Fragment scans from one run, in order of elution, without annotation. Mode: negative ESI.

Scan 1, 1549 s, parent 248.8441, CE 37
# Dominant
98.9494
# Major
248.8442
# Minor
126.9054

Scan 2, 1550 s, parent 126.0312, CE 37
# Dominant
66.0819 126.0319

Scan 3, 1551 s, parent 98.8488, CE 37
# Dominant
82.9544

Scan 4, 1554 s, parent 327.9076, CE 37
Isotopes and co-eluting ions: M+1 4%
# Dominant
126.9054

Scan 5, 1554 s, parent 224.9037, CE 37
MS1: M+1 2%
# Dominant
126.9055

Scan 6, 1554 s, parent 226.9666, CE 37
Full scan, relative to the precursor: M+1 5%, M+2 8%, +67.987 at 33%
# Dominant
130.9840 158.9795
# Minor
68.0471 99.9263 102.9889

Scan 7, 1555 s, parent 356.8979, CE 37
# Dominant
126.9056
# Minor
53.5526 55.9299 62.2363 71.6219 72.0258 99.2581 115.1606 115.1683 256.5782

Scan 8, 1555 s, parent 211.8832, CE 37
# Dominant
126.9054
# Minor
71.9602 211.8829

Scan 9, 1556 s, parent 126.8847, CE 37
# Dominant
126.9055
# Trace
127.0501

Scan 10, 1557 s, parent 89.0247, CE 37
# Dominant
63.7254 72.3659 72.3691 89.0249
# Major
66.8540

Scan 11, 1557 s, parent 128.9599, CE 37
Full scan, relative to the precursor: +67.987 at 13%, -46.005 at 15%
# Dominant
54.4958 73.0729 97.7477 99.6156

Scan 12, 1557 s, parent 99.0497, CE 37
# Dominant
82.9544
# Minor
99.0478

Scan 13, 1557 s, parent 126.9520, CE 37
# Dominant
126.9054

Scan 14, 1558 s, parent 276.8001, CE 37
# Dominant
126.9055 276.8002

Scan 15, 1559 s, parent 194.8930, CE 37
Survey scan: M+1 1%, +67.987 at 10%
# Dominant
126.9054

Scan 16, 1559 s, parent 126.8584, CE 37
# Dominant
126.9054

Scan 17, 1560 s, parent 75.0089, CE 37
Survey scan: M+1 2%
# Dominant
75.0089
# Minor
72.9933

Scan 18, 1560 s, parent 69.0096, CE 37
# Dominant
63.6148 69.0098

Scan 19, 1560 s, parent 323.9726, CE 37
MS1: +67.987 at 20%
# Dominant
126.9054
# Minor
85.3389 114.3095 132.1999 199.7778 295.5137

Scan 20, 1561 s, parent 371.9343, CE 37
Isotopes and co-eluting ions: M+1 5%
# Dominant
126.9055

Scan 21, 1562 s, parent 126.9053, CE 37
# Dominant
126.9055

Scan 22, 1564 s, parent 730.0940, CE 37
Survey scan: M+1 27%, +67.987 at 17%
# Dominant
78.9593
# Major
448.0056 562.0345
# Minor
68.0041 147.9733 477.9857 490.0132 532.3242

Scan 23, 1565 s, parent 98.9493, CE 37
# Dominant
98.9493
# Minor
82.9544

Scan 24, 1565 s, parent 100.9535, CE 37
# Dominant
84.9515

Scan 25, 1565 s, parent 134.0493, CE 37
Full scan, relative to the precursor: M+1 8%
# Dominant
134.0477
# Major
107.0364
# Minor
92.0259 100.3820
# Trace
70.2768 86.7916 94.6482

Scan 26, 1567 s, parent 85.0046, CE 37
# Dominant
52.8735 71.0505 77.6076 80.8193

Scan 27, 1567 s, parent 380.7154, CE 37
# Dominant
126.9054
# Minor
380.7173

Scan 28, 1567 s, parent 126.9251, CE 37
# Dominant
126.9054
# Trace
127.0501

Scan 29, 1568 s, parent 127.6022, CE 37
# Dominant
72.1485
# Major
51.9651 98.7397

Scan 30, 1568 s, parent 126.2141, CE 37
# Dominant
100.1751 126.2134

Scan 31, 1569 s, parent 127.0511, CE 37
# Dominant
71.0061

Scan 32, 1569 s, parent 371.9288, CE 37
# Dominant
126.9054

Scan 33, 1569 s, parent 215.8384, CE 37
# Dominant
126.9054 215.8383
# Minor
61.8891 181.0325

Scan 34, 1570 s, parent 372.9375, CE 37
# Dominant
126.9055
# Minor
362.1858

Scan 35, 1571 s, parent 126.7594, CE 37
# Dominant
126.9055

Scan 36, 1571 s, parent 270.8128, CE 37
# Dominant
126.9054

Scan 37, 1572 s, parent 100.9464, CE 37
# Dominant
100.9464
# Minor
84.9515

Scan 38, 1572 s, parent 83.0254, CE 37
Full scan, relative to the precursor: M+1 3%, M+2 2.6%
# Dominant
83.0254
# Major
71.1156 71.1196
# Minor
65.2642 74.9925

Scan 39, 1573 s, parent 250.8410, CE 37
# Dominant
100.9464
# Major
250.8418
# Minor
126.9053

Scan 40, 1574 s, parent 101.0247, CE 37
# Dominant
84.9515

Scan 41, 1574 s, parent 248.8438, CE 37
# Dominant
98.9493
# Major
248.8443
# Minor
112.9860 126.9054

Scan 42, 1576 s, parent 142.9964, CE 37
# Dominant
75.0090
# Minor
54.0570 61.9473 95.0733

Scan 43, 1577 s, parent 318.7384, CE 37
# Dominant
318.7389
# Major
126.9055
# Trace
81.9374 200.8476

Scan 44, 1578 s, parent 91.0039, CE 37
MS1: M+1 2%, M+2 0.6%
# Dominant
71.3760
# Major
63.3022 77.5694 78.6689

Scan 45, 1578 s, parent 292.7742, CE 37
# Dominant
126.9055
# Major
292.7738
# Minor
52.1653 60.1452 69.3916 71.6214 72.4218 159.1297

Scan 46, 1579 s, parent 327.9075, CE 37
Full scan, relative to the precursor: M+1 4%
# Dominant
126.9054

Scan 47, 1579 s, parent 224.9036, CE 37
# Dominant
126.9053

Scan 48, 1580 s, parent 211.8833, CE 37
# Dominant
126.9055
# Minor
78.9594 211.8833

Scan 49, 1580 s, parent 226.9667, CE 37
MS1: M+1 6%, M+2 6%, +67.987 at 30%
# Dominant
130.9842 158.9791
# Major
64.0795 94.0485 102.9894 200.8395

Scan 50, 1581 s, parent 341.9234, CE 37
# Dominant
126.9054

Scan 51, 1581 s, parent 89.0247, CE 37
# Dominant
72.3673 81.3219 89.0247

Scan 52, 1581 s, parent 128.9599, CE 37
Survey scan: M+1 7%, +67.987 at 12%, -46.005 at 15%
# Dominant
51.5695 55.0804 60.7503 72.8305 87.5091 90.3705 109.7830 123.3357 124.4797 127.2117

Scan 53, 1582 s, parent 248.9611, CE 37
# Dominant
98.9492
# Minor
126.9056

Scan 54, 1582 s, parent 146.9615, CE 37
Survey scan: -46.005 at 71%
# Dominant
50.7170 64.1775 126.0860

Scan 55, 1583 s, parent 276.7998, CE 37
# Dominant
126.9054 276.8002

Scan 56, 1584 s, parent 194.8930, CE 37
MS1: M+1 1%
# Dominant
126.9054

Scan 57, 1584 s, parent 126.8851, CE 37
# Dominant
126.9052

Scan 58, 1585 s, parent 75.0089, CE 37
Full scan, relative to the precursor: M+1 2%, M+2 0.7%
# Dominant
75.0090
# Minor
72.9934

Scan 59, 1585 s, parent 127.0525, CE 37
# Dominant
126.9054
# Trace
127.0516

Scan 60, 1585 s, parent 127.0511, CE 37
# Dominant
126.9054
# Trace
127.0516

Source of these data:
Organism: Mus musculus
Acquired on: Thermo Q Exactive Plus Orbitrap
This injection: genotype: wild type; treatment: 5 mM glutamine resupply after glutamine-free medium; material: primary hepatocytes; time: 60 min after glutamine; chromatography: Other; HILICpak VT50 2D column (150 mm x 2.0 mm, 5 µm particle size, Shodex, Japan)
Data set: GLS2KO vs WT mouse hepatocytes
